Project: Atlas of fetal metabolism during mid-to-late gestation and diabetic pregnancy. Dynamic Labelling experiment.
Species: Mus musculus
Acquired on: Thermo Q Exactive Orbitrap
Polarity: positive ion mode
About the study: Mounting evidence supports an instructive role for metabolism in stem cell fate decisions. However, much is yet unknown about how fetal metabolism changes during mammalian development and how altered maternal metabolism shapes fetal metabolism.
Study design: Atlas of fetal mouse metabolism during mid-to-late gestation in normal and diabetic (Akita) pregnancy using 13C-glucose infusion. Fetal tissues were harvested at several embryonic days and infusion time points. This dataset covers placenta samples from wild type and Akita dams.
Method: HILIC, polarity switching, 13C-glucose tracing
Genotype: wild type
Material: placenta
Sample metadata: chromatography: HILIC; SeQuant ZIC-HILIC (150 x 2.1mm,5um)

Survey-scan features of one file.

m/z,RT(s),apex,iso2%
749.8012,926,6.9e3,-
866.7236,926,6.8e3,-
806.7282,926,6.1e3,-
590.8060,926,4.2e3,-
185.1534,926,3.7e3,-
658.7737,929,1.1e5,4
530.8279,929,8.3e4,-
508.8462,929,6.2e4,-
592.8280,929,5.6e4,-
541.8188,929,5.3e4,-
676.8105,929,4.2e4,-
698.7647,929,3.9e4,-
499.8274,929,3.8e4,-
466.8414,929,3.5e4,-
804.7575,929,3.5e4,-
435.8548,929,2.8e4,-
486.8632,929,2.7e4,-
654.8283,929,2.4e4,-
687.8008,929,2.0e4,-
413.8594,929,1.9e4,-
844.7746,929,1.8e4,-
870.7013,929,1.7e4,-
751.7743,929,1.6e4,-
793.7653,929,1.6e4,-
729.7923,929,1.5e4,-
634.8192,929,1.5e4,-
888.7390,929,1.5e4,-
954.6848,929,1.5e4,-
689.7740,929,1.4e4,-
738.8103,929,1.3e4,-
550.8371,929,1.3e4,-
678.7679,929,1.2e4,-
718.8015,929,1.1e4,-
665.8197,929,1.1e4,-
795.7373,929,1.1e4,-
773.7561,929,1.0e4,-
539.8457,929,9.4e3,-
968.7752,929,9.1e3,-
822.7405,929,8.6e3,-
447.3466,929,7.9e3,-
800.8094,929,7.2e3,-
884.7915,929,7.0e3,-
990.7553,929,7.0e3,-
833.7836,929,5.7e3,-
500.3289,929,4.3e3,-
212.0327,932,1.2e5,-
424.8636,932,8.9e4,-
318.8995,932,8.1e4,-
614.8100,932,7.0e4,-
636.7919,932,6.8e4,-
166.9748,932,6.3e4,-
208.9384,932,5.5e4,-
764.7375,932,5.0e4,-
720.7740,932,4.6e4,-
405.1986,932,3.9e4,-
252.9279,932,3.7e4,-
782.7743,932,3.6e4,-
316.1877,932,3.4e4,-
314.9021,932,3.3e4,-
605.7916,932,3.2e4,-
296.9176,932,2.9e4,-
656.8015,932,2.8e4,-
826.7388,932,2.6e4,-
603.8193,932,2.5e4,-
583.8102,932,2.4e4,-
760.7925,932,2.3e4,-
561.8279,932,2.2e4,-
194.1148,932,2.1e4,-
906.7750,932,2.1e4,-
420.8661,932,1.7e4,-
464.8820,932,1.7e4,-
928.7565,932,1.5e4,-
866.7584,932,1.5e4,-
762.7660,932,1.4e4,-
625.8012,932,1.4e4,-
354.8945,932,1.4e4,-
815.7479,932,1.4e4,-
256.0585,932,1.4e4,-
835.7565,932,1.3e4,-
855.7649,932,1.3e4,-
632.8464,932,1.3e4,-
393.8635,932,1.2e4,-
848.7193,932,1.2e4,-
572.8039,932,1.2e4,-
932.7025,932,1.1e4,-
802.7834,932,1.1e4,-
623.8279,932,1.1e4,-
877.7471,932,1.1e4,-
548.8645,932,1.0e4,-
707.8098,932,1.0e4,-
908.7471,932,1.0e4,-
791.7912,932,6.9e3,-
647.7825,932,6.7e3,-
250.1776,932,6.6e3,-
162.9532,932,5.0e3,-
445.1189,932,4.3e3,-
195.1378,932,3.9e3,-
158.0963,932,3.5e3,-
402.8817,936,6.8e4,-
698.7920,936,5.8e4,-
570.8463,936,3.6e4,-
667.7919,936,3.4e4,-
140.9713,936,3.2e4,-
742.7557,936,3.2e4,-
519.8382,936,2.6e4,-
128.9600,936,2.5e4,-
709.7828,936,2.4e4,-
358.8920,936,2.2e4,-
645.8105,936,2.0e4,-
740.7840,936,1.8e4,-
822.7918,936,1.7e4,-
771.7841,936,1.4e4,-
813.7738,936,1.3e4,-
711.7554,936,1.3e4,-
837.7282,936,1.2e4,-
581.8373,936,1.2e4,-
398.8846,936,1.2e4,-
824.7658,936,1.1e4,-
950.7380,936,1.1e4,-
700.7656,936,1.0e4,-
716.8277,936,1.0e4,-
910.7208,936,1.0e4,-
886.7646,936,8.7e3,-
375.1885,936,8.5e3,-
939.7473,936,7.8e3,-
753.7469,936,7.5e3,-
216.0660,936,7.3e3,-
919.7377,936,6.6e3,-
668.2934,936,6.4e3,-
542.3202,936,5.8e3,-
380.8992,936,5.3e3,-
170.9502,936,5.3e3,-
112.1083,939,8.8e3,-
497.8550,939,6.3e3,-
182.9487,939,5.8e3,-
84.9117,943,8.4e4,-
86.9091,943,3.4e4,-
228.0062,943,1.5e4,-
295.9985,943,1.2e4,-
356.8552,946,1.1e5,-
396.8478,946,7.4e4,-
184.9197,946,5.9e4,-
462.8193,946,5.6e4,-
146.9254,946,4.8e4,-
140.0701,946,4.5e3,-
322.8314,950,8.7e4,-
78.9562,950,5.8e4,-
200.8936,950,5.4e4,-
184.0731,953,6.1e3,-
80.9543,953,5.4e3,-
216.8675,957,8.5e4,-
300.8109,957,4.2e4,-
398.7690,957,2.7e4,-
536.6810,957,2.3e4,-
560.7250,957,1.8e4,-
438.7229,957,1.8e4,-
538.6788,957,1.4e4,-
200.9208,957,1.1e4,-
562.7233,957,7.8e3,-
156.0420,957,5.8e3,-
360.8128,957,5.5e3,-
762.6351,957,5.2e3,-
254.0443,957,5.0e3,-
370.7531,960,9.2e4,-
198.9225,960,8.8e4,-
180.8713,960,5.6e4,-
414.7428,960,4.9e4,-
234.8394,960,4.5e4,-
276.8310,960,4.3e4,-
452.6987,960,4.3e4,-
372.7511,960,3.9e4,-
332.1613,960,3.8e4,-
514.6989,960,3.3e4,-
576.6991,960,2.7e4,-
376.7869,960,2.6e4,-
552.6547,960,2.5e4,-
356.7772,960,2.5e4,-
160.9667,960,2.3e4,-
218.8657,960,1.9e4,-
590.6103,960,1.9e4,-
516.6971,960,1.9e4,36
676.6544,960,1.8e4,-
636.6364,960,1.6e4,-
508.6650,960,1.5e4,-
576.6348,960,1.5e4,-
277.0944,960,1.4e4,-
476.7429,960,1.4e4,-
592.6082,960,1.4e4,-
578.6970,960,1.4e4,-
752.5676,960,1.3e4,-
494.6894,960,1.3e4,-
652.6109,960,1.3e4,-
318.7827,960,1.3e4,-
278.8290,960,1.2e4,-
674.5928,960,1.2e4,-
814.5678,960,1.2e4,-
836.5496,960,1.1e4,-
260.8572,960,1.0e4,-
654.6088,960,1.0e4,-
210.0890,960,1.0e4,-
